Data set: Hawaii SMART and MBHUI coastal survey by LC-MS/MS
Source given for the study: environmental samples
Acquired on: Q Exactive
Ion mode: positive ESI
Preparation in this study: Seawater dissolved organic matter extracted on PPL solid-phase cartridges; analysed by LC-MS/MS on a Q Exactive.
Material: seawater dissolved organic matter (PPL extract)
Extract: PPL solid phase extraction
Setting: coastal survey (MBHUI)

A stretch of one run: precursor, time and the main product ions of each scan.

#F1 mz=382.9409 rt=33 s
80.9484 <999>, 268.9607 <333>, 372.9438 <330>, 258.9640 <265>, 164.9206 <251>, 240.9533 <119>, 268.8730 <115>, 90.9773 <103>, 250.9497 <73>, 82.9456 <63>, 246.9457 <61>, 268.9303 <44>, 278.9006 <41>, 230.9696 <35>

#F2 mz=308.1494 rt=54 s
308.1510 <999>, 291.1346 <45>, 290.1071 <42>, 290.1465 <34>, 263.1034 <32>, 111.0448 <29>, 291.1002 <29>, 135.0442 <29>, 181.0495 <27>, 152.0704 <27>, 83.0497 <26>, 134.0604 <25>, 85.0291 <25>, 176.0918 <24>

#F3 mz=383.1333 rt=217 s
365.1285 <999>, 319.1192 <885>, 383.1383 <817>, 347.1116 <633>, 273.1123 <619>, 301.1072 <615>, 227.1065 <510>, 215.1067 <443>, 337.1326 <426>, 231.1014 <417>, 203.1068 <399>, 189.0911 <398>, 173.0959 <397>, 229.1214 <396>

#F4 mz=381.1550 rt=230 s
381.1602 <999>, 363.1507 <920>, 345.1360 <722>, 299.1287 <695>, 317.1404 <678>, 363.1107 <485>, 257.1180 <482>, 271.1314 <463>, 243.1020 <441>, 215.1066 <434>, 317.1033 <422>, 345.0975 <407>, 364.1427 <407>, 227.1064 <400>

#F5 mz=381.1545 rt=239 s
381.1588 <999>, 363.1494 <909>, 299.1279 <781>, 317.1398 <741>, 345.1347 <655>, 271.1332 <556>, 243.1004 <494>, 253.1231 <430>, 257.1164 <419>, 157.1012 <415>, 173.0962 <396>, 363.1099 <376>, 327.1228 <372>, 317.1024 <356>

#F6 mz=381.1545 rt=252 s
363.1485 <999>, 317.1390 <897>, 345.1356 <854>, 381.1581 <854>, 299.1284 <729>, 335.1519 <594>, 271.1318 <580>, 257.1168 <526>, 229.1218 <475>, 275.1284 <447>, 317.1027 <439>, 253.1229 <424>, 173.0962 <420>, 363.1074 <415>

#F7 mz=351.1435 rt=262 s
351.1471 <999>, 287.1285 <668>, 333.1374 <618>, 305.1402 <488>, 315.1236 <428>, 241.1222 <414>, 245.1163 <398>, 199.1118 <336>, 259.1324 <322>, 269.1176 <322>, 171.1173 <289>, 227.1062 <288>, 157.1013 <276>, 173.0964 <272>

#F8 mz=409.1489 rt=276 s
391.1356 <999>, 345.1337 <822>, 373.1249 <728>, 299.1278 <608>, 327.1254 <553>, 327.1535 <532>, 363.1436 <477>, 285.1119 <476>, 253.1218 <417>, 271.1332 <413>, 255.1384 <389>, 317.1388 <378>, 257.1175 <370>, 211.1115 <362>

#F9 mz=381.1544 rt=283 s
381.1499 <999>, 317.1395 <991>, 299.1287 <840>, 363.1457 <814>, 345.1344 <757>, 229.1221 <698>, 271.1336 <694>, 257.1175 <677>, 335.1503 <559>, 187.1115 <465>, 215.1061 <463>, 327.1231 <455>, 243.1382 <433>, 173.0962 <433>

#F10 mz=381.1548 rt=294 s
317.1389 <999>, 363.1454 <843>, 381.1494 <800>, 345.1336 <695>, 299.1283 <649>, 271.1333 <615>, 335.1503 <535>, 229.1221 <450>, 289.1442 <439>, 157.1011 <424>, 257.1162 <400>, 171.1170 <397>, 299.1643 <391>, 275.1280 <387>

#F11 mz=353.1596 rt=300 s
335.1505 <999>, 317.1386 <915>, 353.1569 <846>, 289.1436 <741>, 271.1333 <649>, 243.1383 <520>, 229.1228 <487>, 187.1113 <459>, 215.1066 <418>, 289.1074 <404>, 247.1324 <391>, 157.1017 <383>, 203.1066 <367>, 145.1011 <365>

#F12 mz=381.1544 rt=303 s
381.1501 <999>, 345.1340 <915>, 363.1443 <857>, 271.1333 <823>, 317.1387 <813>, 299.1281 <779>, 229.1220 <620>, 335.1506 <573>, 243.1388 <571>, 345.1711 <570>, 257.1173 <570>, 299.1641 <553>, 173.0963 <505>, 171.1167 <502>

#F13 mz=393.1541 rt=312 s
393.1531 <999>, 329.1389 <504>, 375.1412 <483>, 357.1335 <309>, 311.1282 <297>, 241.1227 <286>, 301.1442 <259>, 347.1502 <258>, 283.1329 <253>, 375.1875 <252>, 329.1763 <245>, 311.1646 <230>, 119.0858 <225>, 269.1169 <220>

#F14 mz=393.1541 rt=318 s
393.1527 <999>, 329.1381 <394>, 375.1393 <327>, 347.1490 <285>, 301.1439 <280>, 357.1325 <269>, 311.1279 <265>, 375.1871 <265>, 283.1334 <239>, 255.1376 <220>, 357.1706 <213>, 145.1013 <213>, 241.1234 <212>, 173.0965 <210>

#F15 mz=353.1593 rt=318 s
289.1437 <999>, 353.1583 <911>, 317.1388 <887>, 335.1498 <839>, 271.1334 <704>, 243.1381 <601>, 229.1224 <569>, 307.1548 <435>, 145.1016 <391>, 173.0965 <388>, 157.1009 <380>, 275.1284 <367>, 107.0858 <363>, 247.1319 <363>

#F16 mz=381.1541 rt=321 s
381.1490 <999>, 317.1384 <928>, 363.1401 <846>, 345.1329 <701>, 271.1331 <678>, 345.1710 <581>, 299.1278 <554>, 257.1167 <536>, 335.1485 <528>, 299.1643 <498>, 317.1753 <482>, 229.1232 <481>, 363.1864 <480>, 289.1439 <475>

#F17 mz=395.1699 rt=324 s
331.1543 <999>, 395.1664 <926>, 359.1487 <905>, 377.1585 <894>, 313.1432 <821>, 285.1487 <663>, 271.1328 <530>, 349.1635 <436>, 378.1588 <423>, 187.1116 <419>, 257.1530 <418>, 243.1380 <396>, 119.0858 <387>, 159.1170 <369>

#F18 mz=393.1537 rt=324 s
393.1527 <999>, 375.1417 <460>, 329.1380 <391>, 283.1332 <320>, 375.1832 <292>, 301.1436 <290>, 357.1708 <287>, 347.1463 <260>, 311.1274 <248>, 329.1759 <247>, 311.1654 <230>, 255.1376 <220>, 269.1187 <217>, 157.1008 <209>

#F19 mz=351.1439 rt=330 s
351.1424 <999>, 333.1337 <610>, 333.1700 <563>, 287.1280 <540>, 259.1331 <421>, 287.1642 <401>, 315.1592 <388>, 241.1221 <387>, 199.1119 <371>, 157.1012 <368>, 269.1516 <357>, 145.1011 <345>, 161.0960 <339>, 315.1235 <335>

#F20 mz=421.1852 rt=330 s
403.1786 <999>, 339.1594 <749>, 357.1709 <696>, 385.1675 <560>, 159.0802 <557>, 311.1649 <534>, 171.1169 <518>, 283.1327 <505>, 329.1756 <501>, 227.1067 <498>, 173.0967 <491>, 225.1281 <486>, 297.1492 <474>, 361.1648 <471>

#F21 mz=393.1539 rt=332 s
393.1484 <999>, 375.1390 <630>, 329.1378 <532>, 375.1864 <409>, 283.1330 <399>, 347.1486 <395>, 311.1641 <333>, 301.1436 <296>, 241.1226 <293>, 329.1754 <288>, 255.1381 <286>, 311.1274 <286>, 357.1706 <271>, 269.1175 <268>

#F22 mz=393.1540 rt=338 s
393.1525 <999>, 375.1396 <599>, 329.1754 <426>, 357.1709 <377>, 329.1385 <347>, 375.1843 <337>, 283.1330 <324>, 311.1647 <320>, 347.1495 <306>, 157.1015 <288>, 255.1383 <255>, 357.1326 <255>, 339.1603 <254>, 143.0704 <242>

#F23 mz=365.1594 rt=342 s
365.1567 <999>, 301.1435 <802>, 347.1498 <749>, 319.1529 <561>, 255.1384 <531>, 329.1385 <480>, 283.1329 <452>, 171.1166 <391>, 347.1860 <386>, 273.1496 <381>, 241.1223 <363>, 199.1116 <360>, 213.1282 <356>, 187.1118 <338>

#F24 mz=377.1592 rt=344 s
377.1581 <999>, 359.1467 <493>, 313.1436 <372>, 331.1545 <346>, 341.1384 <242>, 267.1385 <240>, 271.1337 <229>, 295.1330 <224>, 359.1895 <223>, 157.1015 <214>, 253.1224 <210>, 225.1270 <206>, 171.1168 <193>, 285.1489 <193>

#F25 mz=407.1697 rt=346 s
407.1680 <999>, 343.1545 <422>, 389.1545 <415>, 361.1627 <299>, 297.1485 <295>, 283.1329 <287>, 315.1593 <262>, 371.1461 <257>, 389.1978 <255>, 325.1428 <246>, 269.1540 <235>, 119.0854 <231>, 301.1433 <226>, 121.1019 <226>

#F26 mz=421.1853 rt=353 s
421.1901 <999>, 403.1757 <531>, 385.1620 <416>, 339.1596 <346>, 145.1008 <317>, 375.1819 <302>, 357.1698 <288>, 109.0651 <285>, 119.0857 <283>, 107.0860 <282>, 157.1013 <258>, 311.1644 <248>, 177.0914 <238>, 329.1759 <232>

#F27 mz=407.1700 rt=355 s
407.1656 <999>, 343.1542 <549>, 389.1559 <530>, 371.1878 <346>, 325.1438 <341>, 297.1490 <282>, 315.1588 <266>, 157.1012 <258>, 371.1467 <258>, 119.0861 <235>, 255.1385 <234>, 201.0914 <233>, 325.1816 <232>, 105.0703 <226>

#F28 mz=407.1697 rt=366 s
407.1681 <999>, 389.1517 <324>, 343.1539 <323>, 389.2048 <302>, 297.1483 <246>, 325.1808 <246>, 107.0858 <226>, 283.1336 <218>, 361.1635 <204>, 371.1482 <203>, 159.1172 <189>, 145.1016 <184>, 171.1169 <183>, 133.1014 <182>

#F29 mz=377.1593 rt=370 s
377.1575 <999>, 313.1437 <300>, 359.1470 <298>, 359.1867 <281>, 331.1539 <260>, 285.1486 <259>, 129.0549 <255>, 167.1430 <225>, 341.1400 <219>, 341.1724 <192>, 313.1807 <186>, 295.1328 <177>, 119.0857 <173>, 161.0963 <166>

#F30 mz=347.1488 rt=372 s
347.1475 <999>, 329.1747 <587>, 329.1382 <341>, 301.1440 <331>, 283.1333 <302>, 301.1798 <299>, 157.1014 <298>, 283.1695 <282>, 255.1368 <262>, 311.1640 <260>, 213.1273 <222>, 105.0702 <221>, 171.1162 <220>, 287.1280 <211>

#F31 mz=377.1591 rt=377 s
377.1578 <999>, 313.1434 <376>, 359.1470 <359>, 359.1873 <305>, 331.1537 <289>, 171.1167 <217>, 135.0807 <202>, 145.1015 <199>, 341.1758 <197>, 313.1800 <194>, 285.1487 <194>, 205.1347 <192>, 225.1271 <182>, 315.1573 <178>

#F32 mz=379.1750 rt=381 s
379.1732 <999>, 361.1646 <639>, 315.1596 <526>, 297.1487 <393>, 343.1543 <368>, 269.1542 <326>, 333.1697 <325>, 255.1379 <265>, 273.1492 <245>, 171.1164 <239>, 301.1443 <236>, 107.0860 <234>, 157.1011 <231>, 119.0857 <222>

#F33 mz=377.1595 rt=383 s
377.1576 <999>, 197.1327 <510>, 257.1902 <471>, 359.1461 <382>, 215.1430 <356>, 359.1888 <350>, 205.1346 <315>, 313.1433 <302>, 299.1992 <302>, 213.1273 <287>, 331.1546 <278>, 183.1161 <274>, 313.1802 <247>, 159.1171 <220>

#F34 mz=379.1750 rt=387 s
379.1731 <999>, 361.1645 <667>, 315.1593 <516>, 343.1544 <471>, 269.1543 <373>, 333.1699 <341>, 255.1374 <294>, 297.1483 <287>, 171.1166 <272>, 273.1492 <270>, 145.1010 <266>, 287.1651 <265>, 107.0858 <258>, 119.0856 <258>

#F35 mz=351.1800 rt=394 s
351.1790 <999>, 333.1696 <865>, 287.1641 <836>, 315.1587 <614>, 269.1539 <579>, 159.1167 <524>, 119.0857 <488>, 245.1539 <438>, 157.1013 <436>, 145.1011 <417>, 305.1749 <404>, 107.0862 <384>, 217.1224 <371>, 305.1382 <371>

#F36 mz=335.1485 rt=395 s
335.1473 <999>, 317.1751 <560>, 317.1382 <438>, 207.0995 <369>, 289.1440 <335>, 119.0856 <320>, 243.1385 <297>, 271.1689 <290>, 159.1169 <283>, 271.1336 <281>, 299.1648 <261>, 145.1011 <257>, 223.0338 <250>, 229.1218 <249>

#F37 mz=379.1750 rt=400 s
379.1728 <999>, 361.1642 <671>, 315.1594 <560>, 103.0758 <509>, 343.1541 <436>, 297.1479 <376>, 107.0860 <332>, 269.1539 <329>, 333.1699 <318>, 145.1012 <318>, 227.1437 <312>, 273.1491 <311>, 159.1170 <310>, 81.0708 <296>

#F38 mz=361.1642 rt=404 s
361.1631 <999>, 343.1539 <316>, 315.1592 <256>, 297.1489 <186>, 343.1912 <182>, 325.1429 <168>, 269.1533 <162>, 157.1011 <151>, 107.0861 <141>, 209.1327 <138>, 145.1013 <135>, 119.0860 <122>, 255.1380 <121>, 315.1963 <119>

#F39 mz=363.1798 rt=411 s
363.1790 <999>, 345.1697 <607>, 299.1642 <555>, 327.1595 <378>, 257.1530 <327>, 317.1749 <314>, 157.1013 <255>, 119.0857 <248>, 93.0703 <243>, 281.1533 <235>, 303.1595 <232>, 107.0859 <231>, 271.1695 <229>, 285.1490 <228>

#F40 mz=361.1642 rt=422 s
361.1631 <999>, 343.1532 <273>, 315.1595 <204>, 297.1489 <202>, 343.1902 <199>, 189.1389 <183>, 107.0859 <167>, 119.0858 <148>, 269.1536 <145>, 255.1376 <142>, 283.1334 <138>, 199.1117 <135>, 173.1326 <131>, 325.1434 <127>

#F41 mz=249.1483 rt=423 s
249.1476 <999>, 231.1378 <400>, 159.0805 <278>, 203.1431 <271>, 189.0912 <248>, 189.1270 <242>, 107.0857 <233>, 123.0807 <211>, 231.1015 <184>, 217.1227 <183>, 175.1118 <176>, 105.0702 <174>, 161.1322 <162>, 119.0858 <161>

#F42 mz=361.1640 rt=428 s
361.1627 <999>, 343.1537 <311>, 315.1590 <242>, 343.1905 <202>, 297.1484 <190>, 189.1388 <139>, 159.1167 <136>, 213.1274 <135>, 269.1541 <132>, 119.0858 <132>, 325.1799 <132>, 107.0859 <127>, 105.0703 <122>, 171.1172 <117>

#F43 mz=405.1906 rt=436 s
405.1874 <999>, 387.1743 <267>, 109.0654 <246>, 123.0809 <209>, 95.0863 <199>, 387.2192 <193>, 157.1018 <179>, 369.1709 <177>, 105.0706 <175>, 107.0860 <173>, 121.1018 <169>, 341.1746 <164>, 93.0706 <163>, 95.0500 <151>

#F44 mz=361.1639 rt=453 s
361.1620 <999>, 343.1898 <251>, 343.1533 <243>, 145.1011 <202>, 315.1585 <195>, 297.1490 <175>, 157.1013 <171>, 161.0960 <171>, 269.1538 <168>, 119.0857 <167>, 81.0705 <162>, 107.0859 <150>, 109.0653 <146>, 255.1384 <144>

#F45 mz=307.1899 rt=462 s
307.1891 <999>, 289.1792 <203>, 119.0860 <160>, 243.1386 <147>, 109.1015 <133>, 145.1015 <132>, 289.1440 <130>, 173.1328 <128>, 99.0446 <122>, 159.1174 <121>, 93.0704 <111>, 105.0705 <110>, 109.0653 <108>, 123.0808 <107>

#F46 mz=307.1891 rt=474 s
307.1881 <999>, 289.1796 <119>, 99.0444 <115>, 119.0859 <70>, 109.0652 <70>, 107.0858 <60>, 289.1437 <56>, 187.1113 <51>, 233.1172 <50>, 109.1013 <50>, 121.1013 <49>, 159.1169 <49>, 135.0804 <49>, 161.0963 <49>

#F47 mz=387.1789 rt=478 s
387.1777 <999>, 369.1686 <108>, 369.2062 <100>, 107.0861 <96>, 203.1072 <95>, 93.0704 <89>, 81.0706 <87>, 123.0808 <83>, 95.0862 <75>, 239.1436 <72>, 225.1263 <72>, 159.1170 <69>, 131.0854 <69>, 169.1013 <66>

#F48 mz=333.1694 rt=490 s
333.1683 <999>, 315.1956 <727>, 107.0860 <476>, 171.1179 <467>, 95.0861 <451>, 315.1593 <402>, 159.1168 <390>, 145.1010 <386>, 119.0859 <383>, 297.1855 <378>, 133.1010 <368>, 109.1015 <340>, 105.0703 <334>, 157.1017 <314>

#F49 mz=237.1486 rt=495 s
237.1471 <999>, 219.1378 <736>, 93.0704 <529>, 121.0651 <528>, 107.0859 <524>, 177.1275 <521>, 109.1015 <476>, 121.1014 <460>, 109.0652 <458>, 135.0806 <441>, 133.1009 <407>, 191.1428 <383>, 119.0859 <379>, 105.0703 <373>

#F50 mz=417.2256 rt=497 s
109.1017 <999>, 105.0703 <818>, 107.0857 <811>, 171.1172 <702>, 177.0900 <691>, 357.2056 <650>, 399.1751 <630>, 119.0860 <601>, 133.1014 <600>, 95.0862 <564>, 315.1571 <554>, 185.1329 <545>, 91.0548 <531>, 159.1169 <531>

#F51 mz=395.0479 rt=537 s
202.9119 <999>, 75.0003 <510>, 184.9460 <44>, 107.0859 <40>, 95.0860 <39>, 121.1014 <37>, 93.0705 <30>, 157.1012 <30>, 145.1014 <27>, 210.1855 <27>, 125.0962 <27>, 109.1013 <26>, 119.0859 <26>, 81.0703 <26>

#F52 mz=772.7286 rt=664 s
210.1852 <999>, 227.2118 <209>, 491.4569 <136>, 474.4306 <61>, 95.0858 <20>, 182.1539 <15>, 209.2012 <14>, 81.0704 <11>, 109.1016 <10>

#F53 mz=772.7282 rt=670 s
210.1852 <999>, 227.2117 <211>, 491.4573 <148>, 474.4294 <61>, 95.0860 <18>, 81.0705 <15>, 211.1888 <12>, 182.1539 <12>, 109.1014 <12>, 228.1956 <11>, 209.2015 <11>, 93.0703 <10>

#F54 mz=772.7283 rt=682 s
210.1852 <999>, 227.2118 <233>, 491.4573 <149>, 474.4308 <65>, 211.1879 <37>, 239.0940 <21>, 95.0859 <21>, 299.0608 <19>, 182.1535 <19>, 225.0426 <19>, 109.1015 <17>, 209.2015 <16>, 81.0703 <14>, 221.0839 <13>

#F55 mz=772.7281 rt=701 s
210.1853 <999>, 227.2118 <220>, 491.4573 <170>, 474.4316 <66>, 239.0948 <57>, 211.1888 <51>, 225.0435 <37>, 299.0618 <26>, 167.0559 <21>, 221.0847 <20>, 81.0704 <19>, 182.1541 <18>, 91.0579 <18>, 95.0859 <15>

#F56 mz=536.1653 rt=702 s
299.0617 <999>, 167.0554 <262>, 149.0450 <209>, 344.9759 <183>, 281.0505 <148>, 415.0357 <114>, 91.0579 <110>, 359.0303 <78>, 239.0943 <77>, 283.0309 <65>, 223.0643 <52>, 221.0846 <42>, 225.0434 <36>, 503.1040 <29>

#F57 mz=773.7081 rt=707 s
210.1852 <999>, 228.1958 <622>, 200.1646 <129>, 211.1887 <117>, 474.4307 <106>, 182.1542 <88>, 227.2120 <84>, 172.1332 <72>, 492.4534 <67>, 154.1225 <46>, 95.0862 <38>, 239.0947 <30>, 81.0704 <29>, 491.4557 <25>

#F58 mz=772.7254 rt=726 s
210.1852 <999>, 227.2116 <148>, 228.1959 <134>, 491.4569 <93>, 211.1888 <84>, 239.0945 <72>, 225.0433 <48>, 229.1993 <46>, 474.4285 <45>, 221.0850 <35>, 167.0555 <34>, 299.0609 <33>, 95.0862 <27>, 154.1229 <23>

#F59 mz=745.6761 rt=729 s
200.1646 <999>, 182.1541 <893>, 446.3982 <159>, 199.1804 <156>, 172.1331 <122>, 200.1999 <121>, 183.1575 <102>, 464.4270 <82>, 154.1227 <50>, 463.4249 <46>, 168.1380 <43>, 95.0860 <37>, 228.1957 <34>, 81.0705 <31>

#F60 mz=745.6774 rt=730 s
200.1646 <999>, 182.1541 <954>, 200.2005 <129>, 446.3982 <115>, 199.1804 <107>, 183.1574 <96>, 172.1330 <95>, 464.4235 <59>, 95.0861 <49>, 154.1226 <46>, 81.0705 <40>, 168.1378 <33>, 228.1959 <31>, 140.1068 <29>
